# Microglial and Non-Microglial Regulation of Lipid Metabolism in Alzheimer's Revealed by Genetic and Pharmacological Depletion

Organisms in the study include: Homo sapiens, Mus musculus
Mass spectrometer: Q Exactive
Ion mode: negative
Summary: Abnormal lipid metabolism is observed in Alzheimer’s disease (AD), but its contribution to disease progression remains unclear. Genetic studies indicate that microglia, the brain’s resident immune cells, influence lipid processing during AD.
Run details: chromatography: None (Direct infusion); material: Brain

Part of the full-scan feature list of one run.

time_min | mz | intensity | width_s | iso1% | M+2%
1.05 | 798.555 | 2.1e5 | 16 | - | -
1.05 | 851.493 | 5.7e4 | 8 | - | -
1.05 | 566.439 | 1.4e5 | 31 | - | -
1.05 | 876.619 | 8.5e4 | 67 | - | -
1.05 | 760.413 | 5.1e4 | 61 | - | -
1.05 | 754.549 | 4.6e4 | 10 | - | -
1.05 | 886.920 | 4.5e4 | 32 | - | -
1.06 | 776.555 | 1.3e5 | 9 | - | -
1.06 | 567.433 | 1.2e5 | 18 | 47 | -
1.06 | 544.314 | 1.2e5 | 38 | - | -
1.06 | 629.544 | 7.4e4 | 12 | - | -
1.06 | 872.589 | 5.3e4 | 13 | 58 | -
1.06 | 855.520 | 5.0e4 | 13 | - | -
1.06 | 790.416 | 5.0e4 | 60 | - | -
1.06 | 870.925 | 4.9e4 | 19 | - | -
1.07 | 602.506 | 3.6e5 | 65 | - | -
1.07 | 631.485 | 5.5e4 | 8 | - | -
1.07 | 819.571 | 5.3e4 | 5 | - | -
1.07 | 742.936 | 4.8e4 | 4 | - | -
1.08 | 601.513 | 5.0e5 | 66 | - | -
1.08 | 588.490 | 3.6e5 | 65 | - | -
1.08 | 787.526 | 1.9e5 | 34 | - | -
1.08 | 578.441 | 1.8e5 | 66 | - | -
1.08 | 920.921 | 1.3e5 | 23 | - | -
1.08 | 820.929 | 9.5e4 | 23 | - | -
1.08 | 754.937 | 8.2e4 | 9 | - | -
1.08 | 854.930 | 8.1e4 | 30 | - | -
1.08 | 808.558 | 7.2e4 | 15 | - | -
1.08 | 952.831 | 7.1e4 | 20 | - | -
1.08 | 554.951 | 6.7e4 | 7 | - | -
1.08 | 881.514 | 6.5e4 | 5 | - | -
1.08 | 920.842 | 5.1e4 | 28 | - | -
1.08 | 804.934 | 4.6e4 | 7 | - | -
1.08 | 604.948 | 4.6e4 | 29 | - | -
1.09 | 628.540 | 1.4e5 | 65 | - | -
1.09 | 886.603 | 1.4e5 | 67 | - | -
1.09 | 683.590 | 9.1e4 | 66 | - | -
1.09 | 769.566 | 7.6e4 | 25 | - | -
1.09 | 820.621 | 7.3e4 | 7 | - | -
1.09 | 886.840 | 7.2e4 | 20 | - | -
1.09 | 734.530 | 5.7e4 | 6 | - | -
1.09 | 859.520 | 5.2e4 | 55 | - | -
1.11 | 559.950 | 5.2e4 | 20 | - | -
1.11 | 889.668 | 4.6e4 | 7 | - | -
1.12 | 565.436 | 3.3e5 | 31 | - | -
1.12 | 986.833 | 2.3e5 | 26 | - | -
1.53 | 695.259 | 1.9e6 | 2 | 48 | -
1.53 | 689.458 | 1.1e6 | 2 | - | -
1.53 | 645.432 | 9.3e5 | 2 | - | -
1.53 | 733.484 | 8.7e5 | 2 | - | -
1.53 | 677.249 | 8.3e5 | 2 | - | -
1.53 | 661.427 | 6.0e5 | 2 | - | -
1.53 | 501.311 | 4.1e5 | 2 | - | -
1.53 | 865.562 | 2.0e5 | 3 | - | -
1.54 | 838.555 | 7.0e5 | 5 | 56 | 21
1.54 | 821.540 | 4.1e5 | 4 | 64 | 22
1.54 | 819.487 | 2.6e5 | 5 | 75 | -
1.54 | 848.650 | 2.6e5 | 6 | 69 | -
1.54 | 832.639 | 2.1e5 | 5 | 68 | -
1.54 | 737.486 | 2.0e5 | 5 | - | -
1.54 | 892.641 | 1.6e5 | 6 | - | -
1.54 | 986.912 | 1.4e5 | 4 | - | -
1.54 | 887.607 | 1.3e5 | 5 | - | -
1.54 | 817.611 | 1.3e5 | 4 | - | -
1.54 | 806.566 | 1.2e5 | 2 | - | -
1.54 | 780.552 | 1.2e5 | 7 | - | -
1.54 | 872.634 | 1.1e5 | 4 | - | -
1.54 | 902.517 | 1.1e5 | 4 | - | -
1.54 | 859.622 | 9.9e4 | 5 | - | -
1.54 | 850.567 | 9.4e4 | 4 | - | -
1.54 | 876.583 | 9.1e4 | 9 | - | -
1.54 | 524.296 | 8.6e4 | 4 | - | -
1.54 | 721.500 | 7.0e4 | 5 | - | -
1.55 | 794.543 | 1.2e7 | 5 | 47 | 27
1.55 | 834.525 | 1.1e7 | 5 | 50 | 16
1.55 | 768.527 | 8.2e6 | 5 | 43 | 29
1.55 | 678.431 | 7.2e6 | 5 | 38 | 9
1.55 | 708.434 | 6.1e6 | 5 | - | -
1.55 | 686.473 | 5.3e6 | 5 | 39 | -
1.55 | 790.534 | 4.6e6 | 5 | 55 | 13
1.55 | 720.515 | 4.5e6 | 5 | 42 | -
1.55 | 834.618 | 4.2e6 | 5 | 53 | 9
1.55 | 862.649 | 4.1e6 | 5 | 56 | 29
1.55 | 778.510 | 3.7e6 | 5 | 44 | 6
1.55 | 844.639 | 3.3e6 | 5 | - | -
1.55 | 765.564 | 3.3e6 | 5 | 44 | 24
1.55 | 888.619 | 3.3e6 | 5 | 52 | -
1.55 | 822.574 | 3.2e6 | 5 | - | -
1.55 | 722.449 | 3.0e6 | 4 | 40 | 30
1.55 | 575.441 | 2.9e6 | 12 | - | -
1.55 | 774.540 | 2.3e6 | 5 | 54 | 14
1.55 | 860.634 | 2.3e6 | 5 | 57 | 19
1.55 | 826.512 | 2.2e6 | 4 | 46 | 26
1.55 | 693.467 | 2.1e6 | 5 | 45 | 10
1.55 | 802.511 | 1.8e6 | 4 | - | -
1.55 | 710.430 | 1.7e6 | 5 | 47 | 11
1.55 | 746.509 | 1.6e6 | 5 | 76 | -
1.55 | 816.527 | 1.6e6 | 5 | - | -
1.55 | 750.540 | 1.3e6 | 5 | 48 | 9
1.55 | 848.633 | 1.2e6 | 5 | 50 | 26
1.55 | 611.092 | 9.3e5 | 4 | 33 | 28
1.55 | 820.559 | 9.2e5 | 5 | 47 | 20
1.55 | 852.501 | 8.9e5 | 4 | 58 | 52
1.55 | 845.561 | 8.6e5 | 4 | - | -
1.55 | 846.637 | 8.4e5 | 4 | - | -
1.55 | 726.540 | 8.3e5 | 4 | 50 | -
1.55 | 723.514 | 7.5e5 | 5 | 24 | -
1.55 | 786.522 | 7.4e5 | 4 | 42 | 53
1.55 | 728.556 | 7.4e5 | 5 | 41 | -
1.55 | 868.558 | 7.1e5 | 5 | 52 | 37
1.55 | 798.480 | 6.5e5 | 4 | 44 | 29
1.55 | 700.525 | 6.5e5 | 5 | 52 | -
1.55 | 659.535 | 6.1e5 | 13 | 41 | 26
1.55 | 766.513 | 6.0e5 | 5 | 40 | -
1.55 | 744.551 | 5.9e5 | 5 | 51 | 20
1.55 | 744.431 | 5.7e5 | 4 | - | -
1.55 | 782.486 | 5.6e5 | 4 | - | -
1.55 | 892.483 | 5.4e5 | 4 | 49 | 33
1.55 | 848.493 | 5.2e5 | 4 | 61 | 28
1.55 | 804.506 | 5.1e5 | 4 | 52 | -
1.55 | 904.614 | 4.9e5 | 4 | - | -
1.55 | 824.494 | 4.7e5 | 5 | 55 | -
1.55 | 818.624 | 4.3e5 | 6 | 49 | -
1.55 | 818.524 | 4.3e5 | 5 | - | -
1.55 | 736.501 | 4.3e5 | 4 | 44 | 94
1.55 | 806.586 | 4.2e5 | 5 | 47 | 23
1.55 | 762.517 | 4.2e5 | 4 | - | -
1.55 | 842.542 | 4.2e5 | 12 | 76 | 33
1.55 | 784.501 | 4.1e5 | 4 | 39 | -
1.55 | 762.561 | 3.9e5 | 12 | 53 | 35
1.55 | 524.275 | 3.9e5 | 4 | 29 | -
1.55 | 816.571 | 3.7e5 | 5 | 67 | 32
1.55 | 763.548 | 3.6e5 | 4 | 38 | 34
1.55 | 752.496 | 3.5e5 | 4 | 35 | 28
1.55 | 736.390 | 3.5e5 | 4 | 40 | -
1.55 | 760.510 | 3.2e5 | 5 | - | -
1.55 | 758.485 | 3.1e5 | 4 | 39 | 28
1.55 | 544.314 | 3.1e5 | 4 | - | -
1.55 | 880.532 | 3.0e5 | 3 | - | -
1.55 | 828.483 | 2.7e5 | 5 | 58 | -
1.55 | 830.542 | 2.7e5 | 6 | - | -
1.55 | 882.527 | 2.7e5 | 4 | - | -
1.55 | 754.571 | 2.6e5 | 5 | 44 | -
1.55 | 827.490 | 2.3e5 | 7 | - | -
1.55 | 876.524 | 2.2e5 | 4 | - | -
1.55 | 842.622 | 1.9e5 | 6 | - | -
1.55 | 530.299 | 1.8e5 | 4 | - | -
1.55 | 846.498 | 1.7e5 | 4 | 54 | -
1.55 | 752.557 | 1.6e5 | 4 | 54 | -
1.55 | 819.546 | 1.6e5 | 4 | 52 | -
1.55 | 795.566 | 1.5e5 | 10 | - | -
1.55 | 804.468 | 1.5e5 | 4 | 50 | -
1.55 | 627.376 | 1.5e5 | 3 | - | -
1.55 | 577.448 | 1.5e5 | 4 | - | -
1.55 | 782.524 | 1.4e5 | 4 | - | -
1.55 | 872.516 | 1.4e5 | 4 | - | -
1.55 | 820.929 | 1.4e5 | 5 | - | -
1.55 | 876.619 | 1.3e5 | 5 | 63 | -
1.55 | 946.577 | 1.3e5 | 6 | - | -
1.55 | 718.535 | 1.2e5 | 4 | - | -
1.55 | 784.483 | 1.2e5 | 5 | - | -
1.55 | 881.514 | 1.2e5 | 4 | - | -
1.55 | 740.497 | 1.2e5 | 5 | - | -
1.55 | 782.563 | 1.2e5 | 5 | - | -
1.55 | 769.392 | 1.2e5 | 3 | - | -
1.55 | 912.456 | 1.1e5 | 3 | - | -
1.55 | 898.505 | 1.1e5 | 4 | - | -
1.55 | 825.520 | 1.1e5 | 4 | - | -
1.55 | 836.470 | 1.1e5 | 4 | - | -
1.55 | 744.411 | 1.1e5 | 4 | - | -
1.55 | 760.413 | 1.0e5 | 5 | - | -
1.55 | 633.501 | 1.0e5 | 4 | - | -
1.55 | 879.497 | 9.9e4 | 5 | - | -
1.55 | 556.314 | 9.2e4 | 5 | - | -
1.55 | 842.586 | 9.1e4 | 7 | - | -
1.55 | 858.654 | 9.0e4 | 8 | - | -
1.55 | 903.602 | 8.9e4 | 5 | - | -
1.55 | 546.311 | 8.8e4 | 4 | - | -
1.55 | 568.436 | 7.6e4 | 4 | - | -
1.56 | 885.545 | 3.4e6 | 5 | 55 | 18
1.56 | 762.504 | 1.3e6 | 4 | 50 | -
1.56 | 824.570 | 8.4e5 | 5 | 62 | 15
1.56 | 810.519 | 8.1e5 | 5 | 46 | 30
1.56 | 906.629 | 7.4e5 | 5 | 62 | 17
1.56 | 806.542 | 6.7e5 | 5 | 59 | 20
1.56 | 764.533 | 4.4e5 | 4 | 28 | -
1.56 | 742.535 | 4.3e5 | 5 | 50 | -
1.56 | 808.499 | 3.3e5 | 5 | 66 | -
1.56 | 578.441 | 3.2e5 | 4 | - | -
1.56 | 793.595 | 3.0e5 | 5 | 40 | -
1.56 | 800.496 | 2.8e5 | 4 | 48 | -
1.56 | 629.488 | 2.3e5 | 17 | 40 | 30
1.56 | 920.609 | 2.0e5 | 4 | 54 | 61
1.56 | 892.577 | 1.9e5 | 4 | 58 | 49
1.56 | 821.625 | 1.6e5 | 4 | - | -
1.56 | 876.665 | 1.5e5 | 5 | 57 | -
1.56 | 916.506 | 1.5e5 | 4 | - | -
1.56 | 832.513 | 1.5e5 | 4 | - | -
1.56 | 943.503 | 1.3e5 | 4 | 75 | -
1.56 | 870.618 | 1.2e5 | 5 | - | -
